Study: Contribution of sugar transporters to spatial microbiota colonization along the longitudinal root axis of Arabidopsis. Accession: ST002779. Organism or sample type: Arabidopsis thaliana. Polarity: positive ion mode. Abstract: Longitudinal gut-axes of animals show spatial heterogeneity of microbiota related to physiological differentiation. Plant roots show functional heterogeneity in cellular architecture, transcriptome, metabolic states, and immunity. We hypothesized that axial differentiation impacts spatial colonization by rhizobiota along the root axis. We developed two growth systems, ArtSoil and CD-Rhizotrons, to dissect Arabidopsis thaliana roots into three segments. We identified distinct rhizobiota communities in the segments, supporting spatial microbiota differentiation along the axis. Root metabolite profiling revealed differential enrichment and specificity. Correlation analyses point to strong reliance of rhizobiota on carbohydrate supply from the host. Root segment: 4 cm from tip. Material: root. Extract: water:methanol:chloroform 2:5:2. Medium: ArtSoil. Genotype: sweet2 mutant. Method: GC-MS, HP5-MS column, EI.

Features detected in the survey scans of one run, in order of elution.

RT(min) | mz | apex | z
18.65 | 361.1 | 1.3e3 | -
18.71 | 129.0 | 4.0e3 | -
18.71 | 201.0 | 2.4e3 | -
18.72 | 71.1 | 3.1e3 | -
18.77 | 205.0 | 2.3e3 | -
18.77 | 360.1 | 2.7e3 | -
18.77 | 430.2 | 3.2e3 | 1
18.77 | 361.1 | 1.4e3 | 1
18.77 | 245.0 | 1.4e3 | -
18.78 | 520.3 | 1.9e3 | 1
18.81 | 188.9 | 1.2e3 | -
18.89 | 165.0 | 1.8e3 | -
18.95 | 205.0 | 2.3e3 | -
18.95 | 204.1 | 5.9e3 | -
18.96 | 361.1 | 3.1e3 | 1
19.01 | 130.0 | 2.9e3 | -
19.01 | 189.0 | 2.2e3 | -
19.01 | 407.1 | 1.7e3 | -
19.01 | 143.0 | 1.6e3 | -
19.01 | 155.0 | 1.5e3 | -
19.01 | 243.0 | 1.4e3 | -
19.01 | 215.0 | 1.4e3 | -
19.01 | 289.1 | 1.9e3 | 1
19.01 | 259.0 | 1.4e3 | 1
19.03 | 245.1 | 1.9e3 | -
19.04 | 117.0 | 5.4e3 | -
19.04 | 273.1 | 4.5e3 | 1
19.04 | 363.2 | 4.3e3 | 1
19.04 | 218.1 | 3.3e3 | -
19.04 | 157.0 | 2.5e3 | -
19.04 | 183.0 | 1.9e3 | -
19.04 | 257.0 | 1.5e3 | -
19.04 | 169.0 | 1.5e3 | -
19.04 | 217.1 | 9.3e3 | -
19.04 | 319.1 | 2.2e3 | 1
19.04 | 231.1 | 2.0e3 | -
19.04 | 383.3 | 1.8e3 | 1
19.06 | 116.0 | 2.1e3 | -
19.06 | 161.0 | 1.7e3 | -
19.10 | 103.0 | 4.7e3 | -
19.10 | 289.1 | 2.1e3 | -
19.10 | 100.0 | 1.9e3 | -
19.10 | 184.0 | 1.3e3 | -
19.10 | 172.1 | 6.9e3 | 1
19.10 | 169.0 | 3.4e3 | 1
19.10 | 200.1 | 2.6e3 | 1
19.10 | 319.1 | 2.4e3 | 1
19.10 | 331.1 | 1.9e3 | -
19.10 | 245.0 | 1.3e3 | -
19.10 | 229.0 | 1.3e3 | -
19.10 | 305.1 | 1.1e3 | -
19.11 | 129.0 | 4.0e3 | -
19.11 | 271.1 | 3.4e3 | 1
19.11 | 243.0 | 3.2e3 | -
19.11 | 205.0 | 3.1e3 | -
19.11 | 157.0 | 1.8e3 | -
19.11 | 156.0 | 1.7e3 | -
19.11 | 89.0 | 1.2e3 | -
19.11 | 110.0 | 1.2e3 | -
19.11 | 84.1 | 2.3e3 | -
19.12 | 145.0 | 1.7e3 | -
19.12 | 324.9 | 2.5e3 | 1
19.13 | 295.1 | 8.4e3 | 1
19.13 | 341.0 | 7.8e3 | 1
19.13 | 431.1 | 5.6e3 | 1
19.13 | 223.0 | 4.1e3 | 1
19.13 | 415.0 | 3.5e3 | -
19.13 | 326.9 | 3.4e3 | 1
19.13 | 265.0 | 2.5e3 | -
19.13 | 416.0 | 1.9e3 | -
19.13 | 370.1 | 1.7e3 | -
19.13 | 279.0 | 1.5e3 | -
19.13 | 403.0 | 1.3e3 | 1
19.13 | 503.1 | 8.2e3 | 1
19.13 | 222.1 | 7.6e3 | -
19.13 | 267.0 | 4.4e3 | 1
19.13 | 369.1 | 3.6e3 | -
19.13 | 401.0 | 2.9e3 | 1
19.13 | 505.1 | 2.7e3 | 1
19.13 | 398.9 | 1.5e3 | 1
19.13 | 474.9 | 1.4e3 | 1
19.13 | 339.0 | 1.4e3 | 1
19.13 | 328.9 | 1.3e3 | 1
19.13 | 417.0 | 1.2e3 | -
19.14 | 577.1 | 1.2e3 | 1
19.16 | 66.9 | 1.5e3 | -
19.22 | 299.0 | 1.2e3 | -
19.25 | 206.0 | 1.5e3 | -
19.25 | 175.0 | 1.4e3 | -
19.26 | 217.0 | 5.7e3 | -
19.26 | 204.1 | 4.5e3 | -
19.27 | 361.1 | 1.3e3 | -
19.32 | 91.0 | 2.3e3 | -
19.32 | 206.0 | 1.6e3 | -
19.33 | 83.0 | 1.2e3 | -
19.33 | 113.0 | 1.3e3 | -
19.33 | 371.3 | 5.3e3 | 1
19.33 | 239.1 | 1.6e3 | -
19.34 | 96.9 | 1.7e3 | -
19.34 | 203.0 | 1.2e3 | -
19.42 | 206.0 | 1.1e3 | -
19.43 | 299.0 | 1.2e3 | -
19.46 | 361.1 | 2.2e3 | -
19.48 | 179.0 | 1.3e3 | -
19.51 | 221.0 | 2.5e3 | -
19.51 | 142.0 | 1.6e3 | -
19.51 | 315.0 | 1.5e3 | -
19.51 | 295.0 | 1.3e3 | -
19.51 | 156.0 | 1.2e3 | -
19.51 | 102.0 | 1.1e3 | -
19.51 | 114.0 | 1.1e3 | -
19.51 | 218.1 | 7.4e3 | -
19.51 | 232.1 | 4.4e3 | -
19.51 | 345.1 | 3.0e3 | -
19.51 | 355.1 | 2.5e3 | 1
19.51 | 157.0 | 1.7e3 | -
19.51 | 260.0 | 1.7e3 | 1
19.51 | 96.9 | 1.4e3 | -
19.51 | 258.0 | 1.4e3 | -
19.51 | 346.1 | 1.4e3 | -
19.51 | 99.9 | 1.3e3 | -
19.51 | 233.1 | 1.3e3 | -
19.51 | 241.0 | 1.2e3 | -
19.51 | 246.1 | 5.9e3 | 1
19.51 | 128.0 | 2.5e3 | -
19.51 | 373.1 | 1.9e3 | -
19.51 | 70.0 | 1.7e3 | -
19.51 | 273.1 | 1.6e3 | 1
19.51 | 68.0 | 1.5e3 | -
19.52 | 219.0 | 2.4e3 | -
19.53 | 316.0 | 1.3e3 | -
19.58 | 132.0 | 2.6e3 | -
19.58 | 117.0 | 5.7e3 | -
19.59 | 397.3 | 2.8e3 | 1
19.59 | 145.0 | 1.8e3 | -
19.59 | 243.0 | 1.2e3 | -
19.60 | 361.2 | 2.9e3 | 1
19.60 | 169.0 | 1.3e3 | -
19.67 | 204.0 | 4.6e3 | -
19.75 | 230.1 | 1.1e3 | -
19.77 | 129.0 | 8.8e3 | -
19.77 | 201.0 | 2.4e3 | -
19.77 | 130.0 | 2.4e3 | -
19.95 | 85.0 | 2.8e3 | -
19.95 | 125.0 | 1.2e3 | -
19.96 | 241.1 | 5.4e3 | -
19.96 | 163.0 | 5.0e3 | 1
19.96 | 113.0 | 4.3e3 | -
19.96 | 81.0 | 4.2e3 | -
19.96 | 175.0 | 4.1e3 | -
19.96 | 201.1 | 3.8e3 | -
19.96 | 141.0 | 3.7e3 | -
19.96 | 132.0 | 3.5e3 | -
19.96 | 156.0 | 3.4e3 | -
19.96 | 318.2 | 3.3e3 | -
19.96 | 109.0 | 3.3e3 | -
19.96 | 161.0 | 2.8e3 | 1
19.96 | 270.1 | 2.6e3 | -
19.96 | 87.0 | 2.5e3 | -
19.96 | 139.0 | 2.4e3 | -
19.96 | 99.0 | 2.2e3 | -
19.96 | 234.1 | 1.9e3 | -
19.96 | 228.1 | 1.9e3 | -
19.96 | 335.1 | 1.7e3 | 1
19.96 | 185.0 | 1.6e3 | -
19.96 | 250.9 | 1.4e3 | -
19.96 | 87.9 | 1.3e3 | -
19.96 | 290.1 | 1.3e3 | -
19.96 | 182.0 | 1.2e3 | -
19.96 | 215.1 | 9.9e3 | -
19.96 | 291.1 | 9.8e3 | 1
19.96 | 345.1 | 8.5e3 | -
19.96 | 347.1 | 8.2e3 | 1
19.96 | 206.1 | 8.0e3 | -
19.96 | 450.2 | 7.2e3 | -
19.96 | 247.1 | 7.2e3 | 1
19.96 | 267.0 | 6.8e3 | 1
19.96 | 306.1 | 6.3e3 | -
19.96 | 232.1 | 6.1e3 | -
19.96 | 101.0 | 5.6e3 | -
19.96 | 415.0 | 5.4e3 | 1
19.96 | 183.0 | 4.9e3 | -
19.96 | 177.0 | 4.7e3 | -
19.96 | 227.1 | 4.6e3 | -
19.96 | 89.0 | 4.5e3 | -
19.96 | 199.0 | 4.4e3 | 1
19.96 | 142.0 | 4.2e3 | -
19.96 | 307.1 | 4.1e3 | 1
19.96 | 346.1 | 4.1e3 | -
19.96 | 115.0 | 4.1e3 | -
19.96 | 134.0 | 4.0e3 | -
19.96 | 303.1 | 3.6e3 | -
19.96 | 102.0 | 3.5e3 | -
19.96 | 116.0 | 3.3e3 | -
19.96 | 242.0 | 3.0e3 | -
19.96 | 289.1 | 2.8e3 | -
19.96 | 181.0 | 2.7e3 | -
19.96 | 359.1 | 2.6e3 | -
19.96 | 304.1 | 2.3e3 | -
19.96 | 202.0 | 2.3e3 | -
